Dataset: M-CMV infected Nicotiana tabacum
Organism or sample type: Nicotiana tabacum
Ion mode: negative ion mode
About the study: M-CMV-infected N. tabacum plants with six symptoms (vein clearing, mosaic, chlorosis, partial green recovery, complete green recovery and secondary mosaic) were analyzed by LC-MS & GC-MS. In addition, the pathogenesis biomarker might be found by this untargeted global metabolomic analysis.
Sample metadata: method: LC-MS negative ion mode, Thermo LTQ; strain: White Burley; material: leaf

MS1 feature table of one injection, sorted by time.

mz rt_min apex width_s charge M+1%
509.1 1.37 4.4e3 2 1 29
342.8 1.37 3.9e3 2 - -
525.1 1.37 2.1e3 2 1 25
643.0 1.37 1.9e3 1 - -
581.2 1.37 1.6e3 2 1 13
224.1 1.37 1.4e3 4 - -
433.3 1.37 9.2e2 2 - -
597.2 1.37 8.0e2 2 - -
399.2 1.38 5.3e3 2 1 28
327.0 1.38 2.6e3 2 - -
286.4 1.38 2.5e3 2 - -
303.1 1.38 1.2e3 4 - -
281.1 1.38 5.8e3 2 1 16
205.1 1.38 2.9e3 3 - -
222.3 1.38 2.2e3 3 - -
344.2 1.39 3.4e3 1 - -
267.0 1.39 2.1e3 3 - -
374.0 1.39 1.8e3 1 - -
251.0 1.39 1.7e3 7 - -
304.2 1.39 1.6e3 3 - -
233.1 1.39 1.5e3 6 - -
419.2 1.39 1.4e3 2 1 30
309.2 1.39 1.2e3 3 1 22
206.2 1.39 1.0e3 3 - -
481.3 1.39 1.0e3 2 1 22
423.3 1.39 9.7e2 2 - -
319.2 1.40 1.6e3 2 - -
345.2 1.40 1.4e3 2 - -
264.1 1.40 1.3e3 2 - -
215.1 1.40 1.2e3 2 - -
320.3 1.40 8.5e2 2 - -
202.1 1.40 8.3e2 2 - -
329.1 1.40 7.8e2 2 - -
341.1 1.41 4.1e3 2 1 19
188.1 1.41 1.9e3 2 - -
190.2 1.41 1.2e3 3 - -
189.1 1.41 1.1e3 4 - -
216.1 1.41 8.2e2 3 - -
163.0 1.41 5.5e3 4 - -
323.2 1.41 2.3e3 2 1 20
201.1 1.41 1.9e3 2 - -
354.5 1.41 9.7e2 3 - -
257.1 1.41 9.3e2 3 - -
359.2 1.41 8.4e2 2 - -
355.1 1.42 7.0e3 1 1 18
193.0 1.42 3.4e3 5 - -
192.1 1.42 2.0e3 5 - -
236.3 1.42 1.6e3 7 - -
454.0 1.42 1.0e3 1 - -
633.1 1.42 9.3e2 2 - -
258.0 1.42 9.2e2 2 - -
237.1 1.43 6.5e3 3 1 11
280.1 1.43 4.1e3 2 - -
235.0 1.43 3.9e3 2 - -
302.0 1.43 1.4e3 2 - -
240.1 1.43 1.1e3 2 - -
462.3 1.43 8.3e2 3 - -
421.2 1.44 6.1e3 2 1 19
210.0 1.44 2.7e3 4 - -
293.1 1.44 2.1e3 4 - -
139.9 1.44 1.0e3 2 - -
142.1 1.45 4.2e3 2 - -
382.2 1.45 2.1e3 1 - -
210.2 1.45 2.0e3 2 - -
386.3 1.45 9.8e2 3 - -
371.2 1.45 8.1e2 2 - -
477.2 1.45 8.4e2 5 - -
327.1 1.45 7.9e2 3 - -
271.2 1.45 7.1e2 2 - -
343.1 1.46 2.3e3 2 1 32
433.2 1.46 1.1e3 2 - -
206.1 1.47 6.6e3 2 - -
216.0 1.47 4.3e3 1 - -
251.0 1.47 2.4e3 2 - -
305.1 1.48 4.3e3 2 - -
258.0 1.48 2.5e3 2 - -
325.0 1.48 2.0e3 2 - -
353.1 1.48 1.6e3 3 - -
576.4 1.48 9.8e2 3 1 38
352.4 1.48 8.8e2 3 - -
250.1 1.49 2.7e3 3 - -
516.3 1.49 2.6e3 3 1 28
277.1 1.49 8.2e2 7 - -
321.2 1.49 1.9e3 2 - -
339.1 1.49 1.4e3 2 - -
634.2 1.49 9.3e2 3 - -
245.1 1.50 2.3e3 2 - -
293.1 1.50 1.9e3 2 - -
307.1 1.50 1.7e3 2 - -
188.1 1.50 1.4e3 2 - -
242.1 1.50 1.2e3 4 - -
323.1 1.50 1.1e3 3 - -
348.2 1.50 8.2e2 3 - -
373.1 1.50 7.5e2 6 1 31
239.0 1.51 4.7e3 2 1 17
257.2 1.51 2.4e3 4 - -
335.2 1.51 7.4e2 3 - -
228.1 1.52 6.7e3 2 - -
761.9 1.52 8.6e2 4 - -
267.1 1.53 4.2e3 2 1 19
367.2 1.54 1.2e3 2 - -
357.1 1.54 9.6e2 3 - -
90.2 1.54 2.2e3 2 - -
172.1 1.54 2.2e3 2 - -
518.3 1.54 1.1e3 4 1 43
382.1 1.55 2.0e3 2 - -
343.1 1.55 1.5e3 2 - -
529.1 1.55 9.8e2 2 - -
261.2 1.55 8.3e2 5 - -
465.0 1.55 8.2e2 3 - -
499.2 1.55 8.0e2 3 - -
359.2 1.55 7.0e2 3 - -
727.2 1.56 1.6e3 2 1 26
348.0 1.56 1.4e3 2 1 29
572.1 1.56 1.1e3 1 - -
419.2 1.57 2.0e3 2 - -
430.9 1.57 2.0e3 2 - -
238.1 1.57 9.4e2 2 - -
423.1 1.57 8.0e2 2 - -
370.1 1.57 7.9e2 3 - -
138.0 1.58 5.2e3 3 - -
249.1 1.58 2.7e3 2 - -
827.2 1.58 1.2e3 2 1 37
351.2 1.58 8.2e2 7 - -
251.0 1.58 5.2e3 2 1 20
594.9 1.58 1.2e3 2 - -
362.1 1.59 5.3e3 2 1 20
339.1 1.59 3.5e3 2 1 33
335.1 1.59 2.2e3 2 1 24
321.1 1.59 1.8e3 2 - -
621.2 1.59 1.6e3 2 - -
196.2 1.59 1.3e3 2 - -
337.1 1.59 1.1e3 2 - -
341.1 1.59 1.1e3 3 - -
922.1 1.59 8.2e2 2 - -
170.1 1.60 4.2e3 2 - -
433.2 1.60 3.5e3 3 - -
269.1 1.60 3.3e3 2 1 23
383.1 1.60 2.7e3 3 1 26
327.2 1.60 2.0e3 2 - -
176.1 1.60 1.8e3 4 - -
487.9 1.60 1.8e3 2 - -
437.1 1.60 1.1e3 2 - -
398.2 1.60 1.0e3 3 - -
356.1 1.60 9.8e2 2 - -
175.0 1.61 4.8e3 2 - -
217.1 1.61 2.6e3 2 - -
414.9 1.61 1.2e3 2 - -
268.1 1.61 9.2e2 2 - -
378.2 1.61 8.4e2 4 - -
373.1 1.62 1.5e3 2 - -
377.1 1.62 1.2e3 2 - -
329.1 1.62 1.1e3 2 - -
421.1 1.62 1.0e3 2 1 37
290.2 1.62 8.0e2 3 - -
307.2 1.62 1.4e3 2 - -
380.3 1.62 7.1e2 3 - -
263.1 1.63 2.5e3 2 - -
325.1 1.63 2.2e3 2 - -
666.2 1.63 1.5e3 2 - -
240.1 1.63 1.1e3 3 - -
229.1 1.64 1.3e3 3 - -
337.3 1.64 9.8e2 2 - -
110.2 1.64 8.1e2 6 - -
371.2 1.64 7.9e2 2 - -
497.3 1.65 7.9e2 4 - -
231.1 1.66 6.8e3 2 - -
446.3 1.66 4.7e3 2 1 33
291.1 1.66 1.8e3 2 - -
356.1 1.66 9.8e2 3 - -
357.2 1.67 6.2e3 2 1 19
361.1 1.67 7.2e2 6 - -
309.1 1.67 5.1e3 2 1 18
266.1 1.67 1.9e3 2 - -
154.1 1.67 1.9e3 2 - -
267.1 1.67 1.3e3 3 - -
317.3 1.67 1.2e3 2 - -
473.3 1.68 3.1e3 2 1 38
236.1 1.68 1.1e3 4 - -
989.1 1.68 9.2e2 4 - -
300.9 1.69 3.0e3 1 1 21
430.2 1.69 2.9e3 2 1 31
369.1 1.69 2.2e3 2 1 29
96.2 1.69 2.0e3 24 - -
111.1 1.70 2.4e3 8 - -
433.1 1.70 1.5e3 1 - -
304.2 1.70 1.2e3 2 - -
341.1 1.70 7.3e2 3 - -
251.1 1.71 2.0e3 2 - -
367.1 1.71 1.8e3 2 - -
373.2 1.71 1.7e3 2 - -
529.3 1.71 1.5e3 3 1 40
384.3 1.71 1.2e3 4 - -
160.2 1.71 1.2e3 17 - -
328.1 1.72 4.7e3 1 - -
393.0 1.72 1.4e3 2 1 25
273.1 1.72 1.0e3 2 - -
206.2 1.72 9.8e2 15 - -
368.2 1.72 9.3e2 1 - -
317.5 1.72 7.6e2 4 - -
366.0 1.72 7.5e2 2 - -
90.3 1.72 2.9e3 4 - -
355.1 1.72 2.1e3 2 - -
190.1 1.72 2.1e3 2 - -
351.1 1.72 1.8e3 2 - -
272.2 1.72 8.8e2 4 - -
243.1 1.73 5.3e3 2 1 20
246.0 1.73 1.4e3 2 - -
352.3 1.73 1.4e3 7 - -
464.3 1.73 1.3e3 3 - -
265.2 1.73 7.8e2 3 - -
230.9 1.74 4.3e3 2 - -
217.0 1.74 2.7e3 3 - -
333.2 1.74 1.7e3 2 - -
429.2 1.74 1.6e3 2 - -
515.2 1.75 1.8e3 3 - -
257.2 1.75 1.3e3 6 - -
372.1 1.76 5.6e3 3 - -
403.3 1.76 7.2e2 2 - -
339.2 1.77 2.9e3 2 1 16
385.2 1.77 2.8e3 2 1 39
337.2 1.77 1.0e3 2 - -
483.2 1.77 8.9e2 2 1 41
447.3 1.77 2.7e3 2 1 26
293.1 1.77 2.4e3 3 1 23
263.1 1.77 1.5e3 4 - -
406.0 1.77 8.5e2 4 - -
379.0 1.77 7.1e2 4 - -
233.1 1.78 2.4e3 2 - -
289.1 1.79 7.8e2 8 - -
417.1 1.79 7.5e2 2 - -
251.1 1.80 6.4e3 2 1 14
229.1 1.80 2.8e3 2 - -
245.0 1.80 1.3e3 5 - -
262.2 1.80 9.7e2 3 - -
371.1 1.80 8.1e2 4 - -
258.2 1.81 3.4e3 3 - -
317.1 1.81 2.5e3 2 - -
287.1 1.81 2.4e3 3 - -
361.2 1.81 9.5e2 2 - -
389.1 1.81 9.4e2 3 1 43
504.3 1.82 6.5e3 2 1 23
385.1 1.82 3.0e3 2 - -
292.2 1.82 7.6e2 2 - -
313.2 1.83 1.3e3 2 - -
429.2 1.84 9.7e2 3 - -
341.2 1.85 1.0e3 4 - -
301.1 1.86 4.5e3 2 1 19
381.2 1.86 1.2e3 2 - -
90.2 1.87 2.7e3 12 - -
311.1 1.87 2.4e3 2 1 21
155.1 1.87 2.2e3 4 - -
299.1 1.87 2.1e3 3 - -
387.2 1.87 1.4e3 4 - -
295.2 1.87 1.4e3 3 - -
377.1 1.87 8.0e2 5 - -
285.0 1.87 2.6e3 3 - -
232.1 1.87 2.2e3 3 - -
329.1 1.87 2.0e3 3 - -
504.3 1.88 3.4e3 2 1 31
433.1 1.88 1.9e3 2 1 31
509.1 1.88 1.5e3 2 1 24
304.2 1.88 9.0e2 3 - -
345.1 1.89 2.3e3 6 - -
346.1 1.90 1.5e3 2 - -
314.4 1.90 8.4e2 3 - -
398.3 1.91 9.2e2 5 - -
230.1 1.91 2.7e3 2 - -
279.1 1.91 2.6e3 2 - -
254.3 1.91 2.5e3 10 - -
218.0 1.91 2.4e3 2 - -
342.2 1.91 2.1e3 2 - -
373.2 1.91 2.1e3 2 1 26
244.1 1.91 1.8e3 3 - -
385.2 1.91 1.8e3 2 - -
229.0 1.91 1.7e3 3 - -
258.2 1.91 1.5e3 5 - -
384.2 1.91 1.5e3 2 - -
259.2 1.91 1.5e3 4 - -
240.2 1.91 1.5e3 2 - -
160.2 1.91 1.4e3 4 - -
352.1 1.91 1.4e3 1 - -
452.2 1.91 1.3e3 2 1 37
358.3 1.91 1.1e3 4 - -
228.1 1.91 1.1e3 5 - -
274.1 1.91 1.1e3 3 - -
382.2 1.91 1.0e3 2 - -
341.3 1.91 8.9e2 3 - -
451.3 1.91 8.8e2 2 - -
538.3 1.91 7.7e2 4 - -
307.2 1.92 5.1e3 2 1 20
231.1 1.92 3.0e3 2 - -
265.2 1.92 1.8e3 2 - -
332.2 1.92 1.2e3 2 - -
411.2 1.92 1.1e3 3 1 29
216.1 1.92 1.0e3 3 - -
245.1 1.94 3.9e3 2 1 16
275.2 1.94 2.4e3 2 1 20
235.1 1.94 2.3e3 2 - -
176.2 1.94 2.2e3 2 - -
270.1 1.94 2.1e3 2 - -
236.9 1.94 1.8e3 13 - -
399.9 1.94 1.8e3 2 - -
215.1 1.94 1.5e3 6 - -
435.1 1.94 1.3e3 2 - -
264.1 1.94 1.0e3 5 - -
190.3 1.94 9.7e2 8 - -
333.1 1.94 9.6e2 4 - -
329.0 1.95 6.8e3 2 1 24
343.1 1.95 6.4e3 2 - -
248.1 1.95 5.2e3 2 - -
210.0 1.95 4.7e3 2 - -
256.2 1.95 4.5e3 4 - -
222.1 1.95 4.4e3 3 - -
516.2 1.95 3.8e3 4 1 47
369.0 1.95 3.6e3 2 - -
387.2 1.95 3.2e3 2 1 23
236.1 1.95 3.2e3 3 - -
449.2 1.95 2.4e3 2 1 44
351.2 1.95 2.3e3 2 - -
224.0 1.95 2.0e3 3 - -
209.2 1.95 1.9e3 3 - -
383.2 1.95 1.7e3 2 - -
370.1 1.95 1.7e3 2 - -
247.2 1.95 1.7e3 2 - -
551.2 1.95 1.6e3 3 - -
523.6 1.95 1.4e3 4 - -
403.2 1.95 1.3e3 2 - -
371.2 1.95 1.2e3 2 - -
317.9 1.95 1.2e3 3 - -
684.2 1.95 1.2e3 2 - -
347.2 1.95 1.1e3 2 - -
328.3 1.95 1.1e3 3 - -
532.3 1.95 9.9e2 1 - -
408.2 1.95 9.8e2 2 - -
442.0 1.95 9.5e2 2 - -
406.2 1.95 9.2e2 3 - -
397.3 1.95 8.6e2 3 - -
303.2 1.95 8.5e2 8 - -
375.3 1.95 7.7e2 7 - -
407.2 1.95 7.7e2 3 - -
146.0 1.95 3.9e3 33 - -
344.2 1.95 3.7e3 2 - -
289.2 1.95 2.8e3 2 - -
326.1 1.95 2.1e3 1 - -
325.3 1.95 1.2e3 4 - -
917.6 1.95 7.5e2 2 1 47
428.3 1.95 7.5e2 3 - -
457.4 1.95 7.1e2 4 - -
261.1 1.96 1.3e3 5 - -
437.2 1.96 8.5e2 3 - -
200.1 1.97 1.1e3 8 - -
359.1 1.98 2.1e3 2 - -
265.2 1.98 1.6e3 3 - -
257.1 1.98 1.4e3 7 - -
419.2 1.98 1.3e3 2 1 36
331.1 1.98 1.0e3 3 - -
335.3 1.98 9.7e2 3 - -
473.3 1.98 9.2e2 2 - -
327.2 1.99 4.6e3 2 1 18
266.1 1.99 1.9e3 2 - -
267.1 1.99 1.1e3 3 - -
399.1 1.99 2.7e3 2 - -
504.3 1.99 1.4e3 3 - -
431.3 2.00 1.4e3 2 - -
278.2 2.00 1.1e3 3 - -
377.2 2.00 7.1e2 3 - -
739.2 2.01 2.5e3 2 1 20
120.1 2.01 2.2e3 5 - -
481.3 2.02 1.8e3 2 1 31
295.2 2.02 1.6e3 5 - -
324.2 2.02 1.6e3 4 - -
499.2 2.02 1.2e3 2 1 47
226.0 2.02 9.8e2 11 - -
436.3 2.03 1.5e3 2 - -
536.1 2.03 9.8e2 2 - -
403.3 2.03 9.2e2 2 1 36
427.2 2.03 7.3e2 1 - -
400.2 2.04 9.4e2 3 - -
586.4 2.04 8.5e2 2 - -
111.1 2.04 1.9e3 11 - -
352.2 2.04 9.1e2 6 - -
252.1 2.05 6.5e3 2 - -
318.5 2.05 1.5e3 20 - -
297.1 2.05 1.3e3 5 - -
236.2 2.05 1.2e3 5 - -
225.0 2.06 4.5e3 17 - -
504.2 2.06 2.4e3 2 1 32
247.1 2.06 1.7e3 2 - -
382.2 2.06 1.1e3 3 - -
489.0 2.06 1.1e3 2 - -
407.3 2.06 8.9e2 4 - -
563.4 2.06 7.8e2 3 - -
234.1 2.06 7.6e2 4 - -
353.1 2.07 4.6e3 3 1 21
449.3 2.07 2.8e3 2 1 35
224.2 2.07 1.3e3 7 - -
156.1 2.07 1.0e3 12 - -
216.1 2.07 9.3e2 2 - -
284.2 2.08 3.4e3 3 - -
